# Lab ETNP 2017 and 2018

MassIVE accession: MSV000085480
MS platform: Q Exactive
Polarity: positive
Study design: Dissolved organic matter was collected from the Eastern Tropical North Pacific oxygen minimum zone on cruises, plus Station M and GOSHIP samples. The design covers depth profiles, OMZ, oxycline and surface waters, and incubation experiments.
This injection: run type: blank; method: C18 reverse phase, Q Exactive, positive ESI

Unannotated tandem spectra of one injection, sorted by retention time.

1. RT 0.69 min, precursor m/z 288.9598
233.968=5
234.953=1
247.984=2
248.967=5
251.977=1
256.934=30
257.968=2
270.949=3
271.130=1
274.944=100
288.960=12

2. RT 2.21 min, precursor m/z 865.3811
85.028=12
97.029=1
128.032=2
197.043=2
208.094=9
221.138=1
226.105=26
240.095=1
241.068=11
251.046=1
259.079=22
263.073=1
269.918=1
296.196=1
305.038=1
337.409=1
346.112=7
361.145=1
369.720=1
444.184=100
461.461=1

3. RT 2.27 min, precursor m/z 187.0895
95.016=5
109.065=1
145.043=11
169.079=100
187.090=11

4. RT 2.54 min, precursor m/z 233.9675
79.079=1
97.065=4
103.038=1
111.044=2
111.080=4
124.087=2
151.862=11
153.091=2
153.929=1
157.086=2
169.872=7
171.101=2
173.081=3
187.883=91
188.144=3
197.878=2
199.097=3
210.899=100
215.957=2
216.139=1
217.108=10
233.968=89

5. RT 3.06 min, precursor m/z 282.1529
99.044=1
147.092=9
148.095=15
234.951=8
235.951=16
252.963=1
253.962=1
255.215=1
257.967=3
258.968=17
259.024=1
282.153=100

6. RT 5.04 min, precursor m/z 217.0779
97.065=1
100.112=2
157.041=20
176.093=1
217.078=100

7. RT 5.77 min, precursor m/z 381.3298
95.016=1
113.016=1
123.041=1
123.080=1
129.048=12
131.027=2
145.043=16
147.022=1
209.078=1
345.272=1
347.288=2
363.319=7
365.298=4
381.329=100

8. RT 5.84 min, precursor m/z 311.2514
83.087=1
95.086=2
97.066=2
99.045=1
107.087=1
109.101=3
111.080=1
113.061=1
123.042=6
123.080=3
123.117=1
137.057=3
143.064=1
152.076=2
179.068=1
181.083=5
237.109=3
237.232=2
270.315=12
293.241=100
295.219=4
311.251=24

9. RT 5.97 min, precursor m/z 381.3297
95.016=1
113.016=1
129.048=13
131.027=2
145.043=18
147.022=1
347.288=2
363.319=7
365.298=4
381.329=100

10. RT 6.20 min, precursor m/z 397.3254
95.015=8
95.084=3
97.063=4
123.042=11
123.080=4
137.057=5
141.112=3
145.043=83
177.089=3
179.068=3
181.083=3
193.083=5
207.100=5
209.078=19
223.093=3
237.110=6
265.104=3
267.121=7
321.326=5
323.146=3
379.314=100
397.324=100

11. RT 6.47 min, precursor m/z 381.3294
95.016=1
113.016=1
123.042=1
129.048=13
131.027=2
145.043=17
147.022=1
193.083=1
209.078=1
345.271=1
347.287=2
363.319=7
365.298=4
381.329=100

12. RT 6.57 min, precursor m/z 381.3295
113.016=1
123.042=1
129.048=12
131.027=2
137.057=1
145.043=16
147.022=1
193.083=1
209.078=1
223.095=1
237.109=1
323.145=1
347.287=2
363.319=6
365.298=3
381.329=100

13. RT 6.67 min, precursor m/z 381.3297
95.016=1
97.065=1
113.016=1
123.042=2
129.048=12
131.027=2
137.058=1
145.043=16
147.022=1
181.083=1
193.084=1
195.099=1
209.078=2
223.094=1
237.110=1
251.127=1
307.154=1
323.148=1
347.288=2
363.319=7
365.298=3
381.330=100

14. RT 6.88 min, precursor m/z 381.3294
95.016=1
113.016=1
123.042=2
123.080=1
129.048=12
131.027=2
137.057=1
145.043=17
147.022=1
179.104=1
181.083=1
193.083=1
195.099=1
209.078=2
223.094=1
237.110=1
251.126=1
323.147=1
347.288=3
363.319=7
365.298=3
381.330=100

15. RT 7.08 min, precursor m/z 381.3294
95.016=1
113.016=1
123.042=2
123.080=1
129.048=12
131.027=2
137.057=1
145.043=17
147.022=1
179.104=1
181.083=1
193.084=1
195.099=1
209.078=2
223.094=1
237.110=1
267.120=1
323.147=1
347.288=2
363.320=7
365.298=4
381.330=100

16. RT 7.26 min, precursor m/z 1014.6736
131.086=4
159.117=3
173.133=100
185.133=8
187.112=11
255.211=11
269.190=2
283.051=1
415.249=6
433.259=8
697.446=2
715.458=5

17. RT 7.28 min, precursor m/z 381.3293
97.065=1
113.016=1
123.042=2
123.080=1
129.048=12
131.027=2
137.057=1
145.043=16
147.023=1
179.105=1
193.083=1
195.099=1
209.079=2
223.094=1
237.110=1
251.126=1
267.120=1
323.146=1
347.287=2
363.320=7
365.299=3
381.330=100

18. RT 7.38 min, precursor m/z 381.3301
95.016=1
97.065=1
113.017=1
123.042=2
129.048=12
131.027=2
137.057=1
145.043=16
147.022=1
179.104=1
181.083=1
193.084=1
209.078=2
223.094=1
251.126=1
267.120=1
307.151=1
323.148=1
347.287=2
363.319=6
365.298=4
381.330=100

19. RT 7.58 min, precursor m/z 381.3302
97.065=1
109.101=1
113.017=1
123.042=2
129.048=12
131.027=2
137.057=1
145.043=16
147.022=1
163.073=1
179.104=1
193.083=1
195.099=1
209.078=2
223.094=1
237.109=1
323.146=1
345.273=1
347.288=3
363.319=7
365.299=4
381.330=100

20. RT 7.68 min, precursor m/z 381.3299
95.016=1
97.065=1
113.017=1
123.041=2
123.080=1
129.048=11
131.027=2
137.057=1
145.043=15
147.023=1
179.104=1
193.083=1
195.100=1
209.078=2
223.094=1
237.110=1
293.171=1
323.147=1
347.288=3
363.319=6
365.298=4
381.330=100

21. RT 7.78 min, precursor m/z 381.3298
95.016=1
97.065=1
113.017=1
123.042=2
123.080=1
129.048=12
131.027=2
137.057=1
145.043=16
147.022=1
177.088=1
179.104=1
193.083=2
195.099=1
209.079=3
223.093=1
237.110=1
323.146=1
347.289=2
363.319=7
365.298=3
381.330=100

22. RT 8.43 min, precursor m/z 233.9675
97.065=2
151.861=8
153.091=1
155.070=2
169.872=5
171.101=2
173.080=3
183.179=2
184.948=1
187.883=72
199.097=2
210.899=72
215.957=2
217.108=7
229.031=1
233.968=100

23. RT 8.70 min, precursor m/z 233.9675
89.056=1
111.044=1
111.080=1
136.006=1
153.091=1
155.070=2
155.875=1
169.873=1
171.101=1
173.081=2
175.077=1
187.883=6
210.899=7
215.957=1
216.954=2
217.107=6
233.968=100

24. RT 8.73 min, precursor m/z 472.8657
119.077=5
244.238=5
413.881=15
414.863=15
431.892=21
436.845=82
437.840=7
454.858=100

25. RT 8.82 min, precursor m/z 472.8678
91.101=5
108.955=4
143.837=5
390.195=5
414.865=6
431.888=13
436.846=72
437.843=9
454.859=100
